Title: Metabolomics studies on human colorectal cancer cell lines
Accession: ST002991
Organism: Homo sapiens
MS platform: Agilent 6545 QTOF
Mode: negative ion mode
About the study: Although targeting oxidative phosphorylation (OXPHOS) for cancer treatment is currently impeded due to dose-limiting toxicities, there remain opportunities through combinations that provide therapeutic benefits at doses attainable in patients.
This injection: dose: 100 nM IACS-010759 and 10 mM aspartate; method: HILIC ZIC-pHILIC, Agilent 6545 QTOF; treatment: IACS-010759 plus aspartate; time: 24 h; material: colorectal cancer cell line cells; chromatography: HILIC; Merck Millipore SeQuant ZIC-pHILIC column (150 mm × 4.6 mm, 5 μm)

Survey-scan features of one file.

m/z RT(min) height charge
391.908 16.25 4.2e3 1
294.902 16.25 3.6e3 -
197.022 16.25 3.0e3 -
173.973 16.26 1.0e4 -
155.947 16.26 9.9e3 -
188.955 16.26 2.4e3 -
293.891 16.27 3.8e3 -
145.050 16.27 2.8e3 -
295.919 16.27 2.6e3 -
256.095 16.29 2.5e3 -
171.021 16.30 8.8e3 -
339.903 16.30 8.1e3 -
318.116 16.30 6.0e3 -
192.988 16.30 3.3e3 -
189.048 16.31 2.9e3 -
187.061 16.31 2.5e3 -
315.929 16.31 2.2e3 -
138.942 16.32 2.6e3 -
116.929 16.33 2.6e3 -
494.993 16.34 3.3e3 -
140.033 16.35 4.6e3 -
258.938 16.35 3.3e3 -
369.992 16.36 5.6e3 1
418.098 16.36 5.2e3 -
370.016 16.36 3.1e3 -
508.063 16.36 2.2e3 -
120.053 16.38 6.4e3 -
258.940 16.38 4.0e3 1
351.982 16.38 3.7e3 -
143.035 16.38 3.5e3 -
345.000 16.38 3.2e3 -
294.537 16.38 2.2e3 -
129.055 16.39 3.8e3 -
298.988 16.39 3.2e3 -
259.091 16.40 8.8e3 -
196.028 16.40 3.4e3 -
162.053 16.40 2.8e3 -
77.040 16.41 2.6e3 -
215.050 16.42 8.7e3 -
373.083 16.42 4.5e3 -
339.924 16.42 3.9e3 -
359.119 16.42 2.4e3 -
603.988 16.42 2.4e3 -
419.078 16.42 2.3e3 -
374.094 16.43 2.7e3 -
337.926 16.44 8.6e3 -
293.019 16.44 5.4e3 -
131.047 16.44 4.6e3 -
416.112 16.45 4.4e3 -
300.119 16.45 3.8e3 -
331.000 16.45 2.8e3 -
491.079 16.45 2.5e3 -
352.097 16.47 1.0e4 -
242.961 16.47 3.6e3 -
238.127 16.47 3.3e3 -
411.089 16.47 3.0e3 -
60.019 16.47 2.8e3 -
438.982 16.47 2.4e3 -
131.061 16.47 2.2e3 -
233.039 16.48 4.3e3 -
372.044 16.48 3.5e3 -
329.115 16.48 3.5e3 -
444.995 16.48 3.5e3 -
325.204 16.48 2.6e3 -
362.006 16.49 2.3e3 -
366.131 16.50 2.3e3 -
416.089 16.51 9.3e3 -
325.183 16.51 5.0e3 -
333.070 16.51 4.7e3 -
516.569 16.51 2.9e3 -
366.012 16.51 2.8e3 -
311.188 16.52 3.1e3 -
297.152 16.52 2.8e3 -
190.059 16.52 2.7e3 -
333.050 16.53 9.0e3 -
435.105 16.53 6.7e3 -
361.028 16.53 5.8e3 -
189.033 16.53 5.5e3 -
1030.151 16.53 4.4e3 -
360.009 16.53 3.8e3 -
175.060 16.53 3.6e3 -
282.037 16.53 2.9e3 -
302.119 16.53 2.8e3 -
391.093 16.53 2.6e3 -
283.029 16.54 8.9e3 -
302.098 16.54 5.5e3 -
144.065 16.54 5.4e3 -
283.049 16.54 4.7e3 -
344.039 16.54 3.9e3 -
615.159 16.54 3.4e3 -
695.078 16.54 3.0e3 -
86.024 16.54 3.0e3 -
477.730 16.54 2.4e3 3
128.021 16.56 5.5e3 -
210.088 16.56 4.9e3 -
99.045 16.56 3.7e3 -
170.046 16.56 3.4e3 -
544.990 16.56 2.9e3 -
339.199 16.56 2.7e3 -
517.065 16.56 2.5e3 -
351.043 16.56 2.3e3 -
144.081 16.56 2.3e3 -
360.033 16.56 2.2e3 -
143.061 16.57 9.1e3 -
329.060 16.57 6.0e3 -
701.087 16.57 5.8e3 -
99.057 16.57 5.4e3 -
680.107 16.57 4.9e3 -
205.052 16.57 3.8e3 -
153.066 16.57 3.3e3 -
488.027 16.57 2.8e3 -
184.108 16.57 2.8e3 -
673.095 16.57 2.5e3 -
189.058 16.58 9.6e3 -
260.088 16.58 8.0e3 -
366.108 16.58 5.4e3 -
964.204 16.58 4.8e3 1
986.186 16.58 4.4e3 -
1008.168 16.58 4.0e3 1
155.083 16.58 3.9e3 -
417.210 16.58 3.5e3 -
410.050 16.58 3.0e3 -
330.058 16.58 3.0e3 -
342.044 16.58 2.5e3 -
232.081 16.58 2.3e3 -
228.098 16.59 1.0e4 -
187.071 16.59 3.0e3 -
95.952 16.59 2.9e3 -
185.056 16.59 2.7e3 -
199.071 16.59 2.7e3 -
717.091 16.59 2.4e3 -
373.105 16.59 2.4e3 -
265.018 16.59 2.4e3 -
254.078 16.60 9.0e3 -
288.084 16.60 5.6e3 -
141.067 16.60 3.2e3 -
210.106 16.60 2.8e3 -
481.108 16.60 2.7e3 -
529.044 16.60 2.4e3 -
305.063 16.61 1.0e4 -
243.061 16.61 5.8e3 -
228.116 16.61 4.3e3 -
87.057 16.61 3.8e3 -
160.023 16.61 3.5e3 -
394.999 16.61 3.5e3 -
366.040 16.61 2.9e3 -
181.061 16.61 2.9e3 -
325.047 16.61 2.7e3 -
362.007 16.61 2.7e3 -
310.077 16.61 2.6e3 -
99.069 16.61 2.6e3 -
171.013 16.61 2.5e3 -
987.188 16.61 2.2e3 -
261.091 16.62 1.0e4 -
177.035 16.62 6.0e3 -
262.086 16.62 5.4e3 -
198.088 16.62 3.8e3 -
260.108 16.62 3.7e3 -
273.112 16.62 3.7e3 -
616.063 16.62 3.0e3 -
216.097 16.62 2.7e3 -
617.098 16.62 2.5e3 -
702.089 16.62 2.2e3 -
417.186 16.63 5.4e3 -
254.097 16.63 4.4e3 -
243.082 16.63 3.5e3 -
197.057 16.63 3.3e3 -
681.105 16.63 2.8e3 -
283.266 16.63 2.6e3 -
444.019 16.63 2.3e3 -
374.090 16.63 2.3e3 -
321.087 16.65 1.0e4 -
657.149 16.65 7.6e3 -
177.050 16.65 3.4e3 -
468.128 16.65 2.6e3 -
237.142 16.66 9.2e3 -
160.007 16.66 7.2e3 -
170.997 16.66 5.1e3 -
242.071 16.67 7.1e3 -
723.068 16.67 2.8e3 -
326.032 16.68 6.7e3 -
372.097 16.68 2.5e3 -
350.061 16.69 7.9e3 -
204.053 16.69 4.1e3 -
242.099 16.69 2.9e3 -
167.045 16.69 2.8e3 -
477.731 16.69 2.7e3 -
282.043 16.69 2.5e3 -
382.100 16.70 3.7e3 -
156.947 16.70 2.4e3 -
608.101 16.70 2.4e3 -
303.543 16.70 2.2e3 -
372.021 16.71 6.4e3 1
418.098 16.71 5.1e3 -
115.004 16.71 5.0e3 -
130.062 16.73 5.0e3 -
175.042 16.73 4.1e3 -
239.022 16.74 3.3e3 -
299.139 16.75 3.7e3 -
494.992 16.75 3.4e3 -
71.024 16.76 9.8e3 -
175.024 16.76 7.7e3 -
281.002 16.76 4.0e3 -
293.176 16.76 3.6e3 -
511.123 16.76 3.6e3 -
359.119 16.77 4.6e3 -
533.104 16.77 2.6e3 -
310.125 16.77 2.5e3 -
359.141 16.77 2.4e3 -
444.994 16.78 3.0e3 -
282.035 16.78 2.6e3 -
115.017 16.78 2.6e3 -
85.041 16.79 3.7e3 -
156.946 16.79 3.6e3 -
228.931 16.79 2.3e3 -
148.991 16.79 2.3e3 -
101.036 16.80 4.9e3 -
188.939 16.80 3.3e3 -
326.035 16.82 5.3e3 -
60.993 16.82 4.3e3 -
111.000 16.82 3.1e3 -
113.037 16.83 8.5e3 -
85.029 16.83 7.5e3 -
86.011 16.83 4.8e3 -
169.098 16.83 2.4e3 -
101.024 16.85 1.0e4 -
244.078 16.86 6.2e3 -
562.898 16.86 4.0e3 -
320.027 16.86 2.7e3 -
122.985 16.87 8.4e3 -
180.951 16.87 3.5e3 -
985.000 16.88 5.6e3 -
326.051 16.88 3.6e3 -
344.999 16.88 2.9e3 -
244.032 16.88 2.7e3 -
182.074 16.89 6.1e3 -
152.012 16.89 2.9e3 -
95.962 16.91 1.0e4 -
123.993 16.91 3.8e3 -
139.014 16.91 2.3e3 -
178.044 16.91 2.3e3 -
419.081 16.91 2.2e3 -
416.111 16.92 3.0e3 -
418.098 16.94 4.1e3 -
351.093 16.94 3.1e3 -
320.022 16.95 4.4e3 -
288.094 16.96 3.4e3 -
233.038 16.96 3.0e3 -
273.991 16.96 2.4e3 -
223.170 16.97 3.5e3 -
148.065 16.98 6.7e3 -
193.035 16.98 4.8e3 -
208.020 16.98 2.9e3 -
315.080 17.00 1.0e4 1
326.031 17.00 5.5e3 -
129.053 17.00 3.5e3 -
326.050 17.00 2.8e3 -
252.014 17.00 2.3e3 -
315.101 17.02 6.7e3 -
352.095 17.02 4.3e3 -
359.065 17.02 3.8e3 -
520.128 17.02 2.3e3 -
168.043 17.03 6.7e3 -
191.055 17.03 5.6e3 -
129.019 17.03 4.3e3 -
193.052 17.03 2.7e3 -
359.044 17.04 7.0e3 -
130.051 17.04 5.4e3 -
103.072 17.04 4.1e3 -
528.085 17.04 2.7e3 -
337.062 17.05 6.4e3 -
120.053 17.05 4.6e3 -
130.064 17.05 2.9e3 -
191.073 17.05 2.8e3 -
337.083 17.06 3.7e3 -
292.133 17.06 2.9e3 -
100.041 17.06 2.6e3 -
336.078 17.07 7.9e3 -
292.114 17.07 3.5e3 -
368.108 17.07 3.3e3 -
373.088 17.07 2.9e3 -
504.155 17.07 2.4e3 -
314.115 17.09 9.3e3 -
288.075 17.09 7.1e3 -
288.095 17.09 3.4e3 -
1067.046 17.09 2.6e3 -
367.126 17.10 9.5e3 -
358.061 17.10 4.1e3 -
336.099 17.10 4.0e3 -
444.972 17.11 5.6e3 -
527.096 17.11 3.7e3 -
109.054 17.12 4.2e3 -
504.128 17.12 4.0e3 -
171.004 17.13 4.4e3 -
131.035 17.13 3.8e3 -
258.940 17.13 3.3e3 -
153.982 17.13 2.4e3 -
131.049 17.13 2.2e3 -
82.030 17.14 2.4e3 -
525.124 17.14 2.3e3 -
207.036 17.15 4.9e3 -
293.042 17.15 3.4e3 -
526.112 17.15 3.0e3 -
276.063 17.15 2.8e3 -
63.963 17.15 2.5e3 -
331.000 17.15 2.4e3 -
483.076 17.15 2.3e3 -
167.059 17.16 8.7e3 -
108.026 17.16 8.4e3 -
291.130 17.16 7.0e3 -
84.046 17.16 4.4e3 -
562.898 17.16 3.5e3 -
373.081 17.16 2.3e3 -
358.081 17.16 2.2e3 -
109.041 17.18 8.6e3 1
335.094 17.18 5.4e3 -
86.024 17.18 3.3e3 -
84.057 17.18 2.4e3 -
357.075 17.19 4.4e3 -
291.152 17.19 3.7e3 -
315.023 17.19 2.4e3 -
207.056 17.20 3.1e3 -
503.145 17.20 2.3e3 -
101.085 17.21 5.7e3 -
286.060 17.21 2.2e3 -
292.078 17.22 9.7e3 -
270.075 17.22 8.1e3 -
319.047 17.22 6.7e3 -
293.054 17.22 3.2e3 -
205.071 17.22 2.9e3 -
397.070 17.22 2.5e3 -
482.091 17.22 2.3e3 -
460.106 17.22 2.2e3 -
171.021 17.23 3.7e3 -
270.095 17.23 3.4e3 -
80.966 17.23 2.9e3 -
230.039 17.23 2.6e3 -
273.007 17.24 3.4e3 -
314.039 17.25 3.4e3 -
171.006 17.28 6.8e3 -
174.958 17.28 3.8e3 -
427.024 17.28 3.2e3 -
444.994 17.28 2.7e3 -
300.079 17.29 4.4e3 -
300.101 17.30 2.6e3 -
81.964 17.31 3.1e3 -
469.058 17.31 2.4e3 -
127.025 17.31 2.2e3 -
397.003 17.32 2.4e3 -
322.062 17.32 2.3e3 -
312.092 17.33 3.6e3 -
81.954 17.36 5.3e3 -
448.003 17.36 3.6e3 -
594.993 17.36 2.8e3 -
444.995 17.37 2.4e3 -
560.898 17.38 7.0e3 -
417.999 17.38 2.3e3 -
279.045 17.39 6.6e3 -
301.008 17.39 3.7e3 -
394.997 17.39 3.2e3 -
319.047 17.39 2.8e3 -
376.963 17.39 2.4e3 -
494.992 17.40 2.5e3 -
417.095 17.41 8.4e3 -
271.023 17.41 7.2e3 -
114.033 17.41 5.6e3 -
287.049 17.42 8.7e3 -
331.007 17.42 3.3e3 -
231.004 17.42 3.0e3 -
115.017 17.44 9.8e3 -
298.972 17.45 2.4e3 -
287.069 17.46 4.3e3 -
146.079 17.46 2.9e3 -
297.972 17.47 1.0e4 1
375.949 17.47 9.4e3 -
154.028 17.47 6.7e3 -
297.992 17.47 5.6e3 -
562.898 17.47 3.3e3 -
335.934 17.47 3.2e3 -
323.026 17.47 2.6e3 -
406.971 17.47 2.4e3 -
383.971 17.48 2.3e3 -
456.027 17.49 2.3e3 -
299.969 17.50 3.6e3 -
628.054 17.51 4.4e3 1
229.971 17.51 2.4e3 -
131.046 17.53 5.8e3 -
116.072 17.53 4.1e3 -
194.004 17.53 2.9e3 -
628.082 17.53 2.6e3 -
131.060 17.54 2.7e3 -
116.085 17.54 2.5e3 -
217.007 17.54 2.3e3 -
209.002 17.55 3.3e3 -
208.985 17.56 6.6e3 -
128.021 17.56 4.3e3 -
259.976 17.56 3.6e3 -
650.036 17.56 2.4e3 -
441.899 17.57 2.8e3 -
471.903 17.57 2.6e3 -
